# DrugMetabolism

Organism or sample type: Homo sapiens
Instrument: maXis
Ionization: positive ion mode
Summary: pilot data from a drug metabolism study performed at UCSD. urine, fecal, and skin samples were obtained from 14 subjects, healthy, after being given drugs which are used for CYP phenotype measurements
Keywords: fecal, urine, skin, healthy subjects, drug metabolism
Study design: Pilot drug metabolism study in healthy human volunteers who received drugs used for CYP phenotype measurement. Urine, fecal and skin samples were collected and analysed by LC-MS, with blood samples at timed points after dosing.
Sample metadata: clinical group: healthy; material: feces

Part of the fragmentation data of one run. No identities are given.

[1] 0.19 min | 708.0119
mz = [89.1037,90.1101,214.9159,219.9890,283.0706,331.9572,334.9611,366.1484,394.9953,403.9413,438.9288,448.3523,457.9473,489.0021,493.0712,495.9005,520.0013,525.2523,560.3015,563.5507,582.0176,592.7090,602.0276,603.0327,614.4124,614.4865,617.5191,618.7931,633.4957,634.0547,639.8466,644.2675,656.8570,686.6985,690.0152,705.9866];
y = [100,5,3,3,2,4,2,2,2,2,4,3,3,3,3,3,4,3,3,2,3,3,12,3,2,3,2,3,3,2,4,4,2,2,3,5];

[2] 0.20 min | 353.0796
mz = [122.9178,162.0750,182.0407,188.9337,200.9734,201.9499,206.9532,207.0472,216.9473,218.9780,220.9265,236.9128,237.0665,237.9089,237.9937,238.1405,238.8972,241.9982,249.9804,264.9543,271.1390,271.1698,274.1270,286.9299,289.0353,289.9781,297.9893,300.0071,303.0766,309.0759,319.9171,323.0081,337.0265,337.1555,351.2089,353.0823];
y = [12,6,9,8,8,5,7,8,5,11,6,6,12,15,6,6,14,5,5,8,8,7,15,7,8,6,10,8,7,7,7,6,8,9,8,100];

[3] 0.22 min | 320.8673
mz = [109.0231,129.1024,141.0964,145.0695,147.1084,148.0597,157.0946,158.0851,164.0775,171.0831,173.0558,184.0344,186.0949,190.1037,193.0694,203.0517,204.0987,229.1209,244.0451,244.0930,248.0903,250.0154,256.1356,258.0825,266.1093,267.1294,268.1274,273.0552,277.0716,301.1445,302.1400,304.1392,305.0364,310.1569,319.1079,319.1612];
y = [6,6,5,8,12,9,6,6,9,8,13,6,7,9,7,13,10,6,6,9,6,6,6,6,5,8,7,6,5,18,11,11,5,7,14,100];

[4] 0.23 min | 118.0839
mz = [83.0456,100.0725,101.0566,102.0596,118.0838];
y = [5,34,59,2,100];

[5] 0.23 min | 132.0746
mz = [84.0721,84.9558,85.0444,85.0793,86.0578,90.0509,90.0883,91.0539,111.0271,114.0531,114.0882,115.0808,116.0676,116.0818,121.0376,123.0324,132.0750];
y = [1,1,1,1,1,19,1,1,1,1,14,1,1,1,1,1,100];

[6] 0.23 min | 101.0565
mz = [82.0631,83.0449,101.0565];
y = [5,23,100];

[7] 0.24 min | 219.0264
mz = [81.0317,90.0539,96.0399,100.0446,101.0509,102.0624,110.0590,126.0523,129.0674,130.0428,130.1038,130.9998,137.0984,154.0484,154.0825,155.0814,156.1052,160.0966,168.1023,170.1232,172.0955,173.0931,177.1056,180.0727,184.0887,187.1277,191.0418,192.0551,200.0444,200.1015,201.0874,202.0743,203.0863,207.0253,212.9959,219.0284];
y = [19,29,13,12,12,16,12,13,23,12,14,13,12,12,14,13,13,31,15,15,98,11,15,17,19,13,26,21,38,12,13,23,12,17,14,100];

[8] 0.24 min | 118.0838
mz = [83.0452,100.0730,101.0567,102.0607,118.0837];
y = [4,22,55,3,100];

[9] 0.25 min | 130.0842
mz = [82.0601,84.0391,84.0769,84.9550,107.0682,110.0150,112.0839,113.0049,113.0875,114.0896,115.0953,130.0844];
y = [1,3,23,1,1,1,1,1,1,9,1,100];

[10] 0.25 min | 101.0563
mz = [78.0655,83.0455,88.0188,93.0650,101.0564];
y = [5,25,4,5,100];

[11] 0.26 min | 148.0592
mz = [84.0403,84.0752,85.0218,85.0457,85.0613,85.0752,88.0439,89.0327,102.0503,103.0412,105.0284,116.9833,123.0038,130.0287,130.0490,131.0482,131.0866,138.0064,140.0751,148.0578];
y = [37,2,2,5,2,2,2,2,32,2,5,2,3,6,61,2,2,3,2,100];

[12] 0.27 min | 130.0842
mz = [84.0393,84.0765,90.0520,103.0208,112.0819,114.0918,130.0843];
y = [10,18,2,2,5,4,100];

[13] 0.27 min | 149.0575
mz = [84.0417,85.0252,89.0443,102.0274,102.0527,103.0551,104.0483,105.0285,111.0204,122.0079,130.0464,130.0860,131.0284,131.0479,131.0701,133.0288,143.0121,149.0592];
y = [34,2,2,2,19,2,12,10,2,2,41,2,2,7,3,2,2,100];

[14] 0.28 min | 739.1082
mz = [82.0629,100.0742,101.0559,114.0574,118.0842,119.0856,120.0868,134.0435,254.9809,259.9377,272.0007,301.1504,365.0456,365.0998,376.9254,384.0092,393.9649,402.1123,413.0316,423.0726,450.9878,456.8468,462.9973,493.0656,513.1079,514.9076,517.0129,527.9914,546.0232,558.0193,561.4998,575.1205,615.9476,622.0311,623.0311,637.1631];
y = [2,3,14,3,100,9,2,2,2,3,2,2,2,5,2,3,2,2,4,2,2,2,3,2,2,2,2,2,3,2,2,2,2,18,4,2];

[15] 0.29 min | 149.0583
mz = [78.9920,84.0398,84.9615,99.0263,101.9899,102.0319,102.0525,103.0144,105.0298,110.0063,118.9859,126.0245,130.0485,133.0282,134.0303,139.0157,140.9691,149.0579];
y = [2,15,2,3,2,2,17,2,7,3,2,3,34,8,3,2,2,100];

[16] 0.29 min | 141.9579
mz = [84.0374,88.9270,90.9448,97.9676,100.9313,105.9531,113.9578,120.0014,123.0284,123.0528,124.0530,131.9800];
y = [8,8,6,7,8,9,7,8,7,100,8,5];

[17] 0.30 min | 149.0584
mz = [84.0420,102.0508,103.0544,104.0490,121.0630,122.0566,128.0211,130.0049,130.0477,130.9595,131.1010,133.0285,134.0290,149.0588];
y = [10,11,4,15,4,3,4,3,27,3,4,31,4,100];

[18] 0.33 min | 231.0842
mz = [100.0760,105.0298,112.9962,116.0678,122.0002,125.0177,128.0683,142.0472,144.0950,153.0710,161.0723,163.9509,166.0938,168.0627,174.0762,180.0446,180.0689,184.1071,195.0527,204.9677,212.0861,213.1299,213.1593,215.0483,216.1018,231.0834];
y = [25,4,6,11,4,5,8,4,7,4,6,6,5,5,11,9,5,17,6,4,9,6,10,4,4,100];

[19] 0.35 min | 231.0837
mz = [86.0927,88.0371,100.0732,116.0686,120.0643,128.0648,128.1081,140.1021,144.0136,150.0542,156.0623,166.0811,167.0916,170.1159,174.0757,184.1050,185.1250,188.1255,189.0273,197.0916,198.0722,201.1309,208.1344,209.1246,213.1517,215.1259,216.0965,218.1554,229.1238,229.1606,231.0836];
y = [6,3,7,5,8,4,3,4,3,3,3,4,5,5,9,3,3,3,4,4,4,3,4,4,3,3,3,4,4,4,100];

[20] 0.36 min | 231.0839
mz = [87.1005,123.0831,129.1040,143.0640,146.0582,147.0685,149.1058,154.0543,156.9769,159.1380,160.0570,170.9605,174.9958,194.0427,198.0753,203.2035,213.0849,214.1172,215.1074,217.0087,220.0611,227.9670,229.1566,231.0852];
y = [8,7,7,5,6,5,6,7,6,11,4,7,5,7,12,8,6,4,11,10,7,6,12,100];

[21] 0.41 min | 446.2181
mz = [86.0903,101.0707,128.0399,132.1003,132.1219,133.1044,145.0454,149.0584,173.1272,189.0520,211.0185,215.1025,252.0119,259.1200,262.9330,272.0651,272.9605,273.0947,298.9868,301.0402,302.9051,312.9409,318.9206,322.1332,327.1234,335.1214,342.0944,342.7821,371.2162,386.9723,398.8862,414.2444,429.1308,431.1376];
y = [19,8,8,100,9,18,8,16,8,6,8,10,6,7,13,10,10,10,6,10,10,12,8,8,8,6,8,12,8,10,6,7,8,6];

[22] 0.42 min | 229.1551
mz = [84.0399,84.0718,100.0475,101.0188,112.0551,118.0792,121.0979,128.9499,144.1207,149.0505,154.9468,160.9945,164.0664,178.0864,182.9395,183.1067,184.1060,186.9548,186.9732,193.0003,195.0365,206.0309,208.0702,213.0046,215.0240,221.1238,227.0319,229.1559];
y = [7,11,5,4,7,4,5,4,5,8,5,5,5,6,6,4,6,8,7,5,4,6,4,6,5,9,4,100];

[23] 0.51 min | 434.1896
mz = [149.0608,157.0760,169.0982,170.0967,173.0560,183.0494,184.0569,193.0375,201.0586,202.0703,219.0297,239.9709,242.0675,258.9690,260.0902,273.9711,329.0158,332.0904,336.0695,337.0584,339.2057,344.8908,347.1554,368.2344,371.0267,374.1699,384.1440,390.9371,392.1920,397.0267,414.1414,417.1700,425.7318,430.5012,432.1983,434.1892];
y = [8,9,9,7,6,10,6,6,12,6,10,7,6,6,7,6,7,8,7,7,8,7,7,5,7,8,8,6,13,6,6,8,5,7,6,100];

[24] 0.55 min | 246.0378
mz = [118.0845,139.0604,141.0471,143.1235,158.0910,163.1006,173.0964,175.0565,175.1137,175.9785,177.0483,183.1313,186.1100,188.0915,189.0331,193.0347,193.9673,209.0806,217.0328,227.1410,228.1426,241.0353,241.1028,243.0343,246.0361];
y = [10,6,7,7,13,8,6,6,13,6,7,6,26,6,8,6,7,8,10,5,6,8,7,5,100];

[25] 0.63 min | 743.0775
mz = [122.0571,390.9001,406.0109,407.0195,434.9433,448.8328,460.3740,500.1862,505.5888,558.8842,587.9768,604.4545,607.1484,621.7755,631.2936,644.0123,644.0759,645.0264,681.7291,723.9907];
y = [28,5,8,5,5,6,12,5,9,5,6,5,5,5,6,100,9,21,7,5];

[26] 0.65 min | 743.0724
mz = [122.0556,242.9889,317.9173,337.1342,369.1436,404.4884,442.9756,497.8609,528.5487,530.0730,539.9913,542.9674,598.8372,622.0297,634.0693,644.0103,645.0131,646.0104,681.9809,720.8345];
y = [19,6,9,6,5,6,5,5,6,5,5,4,6,7,4,100,23,5,5,5];

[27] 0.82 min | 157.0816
mz = [106.9902,107.9487,113.0204,124.9984,133.9749,134.0805,142.9854,143.0174,143.0474,145.0356,150.9888,153.9546,157.0818];
y = [22,5,7,5,7,6,9,5,11,7,6,7,100];

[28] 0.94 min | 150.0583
mz = [105.0368,109.0216,122.0114,123.0788,131.9922,144.0749,150.0605];
y = [72,27,22,30,27,28,100];

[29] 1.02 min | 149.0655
mz = [105.0319,142.9853];
y = [100,35];

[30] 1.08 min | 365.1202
mz = [141.8798,163.0742,229.0554,243.1005,244.0327,244.9742,274.0221,278.1174,283.0258,289.1075,293.9245,333.2381,336.8828,337.8821,339.8563,362.1139];
y = [57,94,57,49,86,100,77,51,60,89,49,49,51,46,60,46];

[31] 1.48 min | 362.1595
mz = [130.0492,163.0752,185.0550,185.1671,201.1244,202.1053,240.0045,247.1131,261.1406,282.0876,298.1470,314.1572,324.1570,331.0283,335.8802,337.9676,343.8096,344.1406];
y = [46,46,100,56,100,56,63,56,98,88,49,51,39,78,66,88,51,100];

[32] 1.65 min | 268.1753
mz = [114.0925,137.0564,155.8986,178.9923,179.0680,183.0580,187.0821,195.9657,205.1013,210.9493,216.0156,219.0432,224.0914,243.9125,244.0191,246.9022,247.0129,250.1450,251.1425,252.9819,258.0426];
y = [9,22,6,7,8,7,11,9,13,12,10,10,8,7,6,6,7,100,21,6,8];

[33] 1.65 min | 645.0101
mz = [149.0588,252.0183,315.1192,316.1306,337.1078,338.1068,365.1431,388.8900,389.0889,392.9277,443.4712,469.8947,497.8828,501.1462,535.3317,547.0076,548.0529,549.9103,552.8454,554.7698,563.9699,569.3212,572.1037,596.0602,600.6812,602.0320,608.0748,612.2862,618.9071,641.5381,645.0063];
y = [96,40,43,40,36,43,36,40,45,47,45,53,38,45,68,34,36,40,38,43,60,36,38,38,43,100,45,62,51,53,91];

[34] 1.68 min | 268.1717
mz = [137.0582,163.1256,178.0816,179.0694,179.0912,227.0379,250.1450,251.1448,256.0453,268.1738];
y = [44,8,8,9,10,9,100,33,12,31];

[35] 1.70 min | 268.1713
mz = [96.9359,119.0467,123.0658,136.9330,137.0600,155.1067,161.1170,172.9523,179.0412,179.0772,180.0735,208.1000,230.9859,245.0509,249.8761,250.1449,251.1401,252.1457];
y = [10,7,6,5,13,5,5,6,4,9,8,4,7,4,6,100,9,4];

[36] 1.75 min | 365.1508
mz = [202.8550,217.0033,238.9940,243.0941,245.9857,252.8708,276.1030,301.0274,329.1984,347.0731,347.2882,360.2552];
y = [53,100,83,57,77,73,57,67,73,57,63,57];

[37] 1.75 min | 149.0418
mz = [105.0302,110.0077,131.9999];
y = [100,21,19];

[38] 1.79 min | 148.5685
mz = [105.0305,130.9598,132.0006];
y = [88,23,100];

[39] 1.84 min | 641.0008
mz = [281.0776,332.9403,337.0995,337.1226,365.1334,379.0328,410.9763,458.0302,458.8561,468.0284,471.8358,476.8760,486.4608,525.1392,540.0018,602.0116,602.0443,609.4184,623.2654,639.1373,641.0076];
y = [55,28,47,41,29,34,29,38,43,43,40,29,50,28,29,57,33,57,31,29,100];

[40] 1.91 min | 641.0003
mz = [162.0617,315.1278,334.0280,354.0850,388.8259,421.2929,434.9558,482.9489,487.5521,495.4767,528.1788,530.8825,560.9402,563.2006,567.2283,577.7497,582.0790,583.6738,598.1811,602.0179,604.8065,623.0366,641.0056];
y = [30,27,23,24,20,28,34,26,32,30,23,23,38,29,26,27,21,23,20,100,23,21,59];
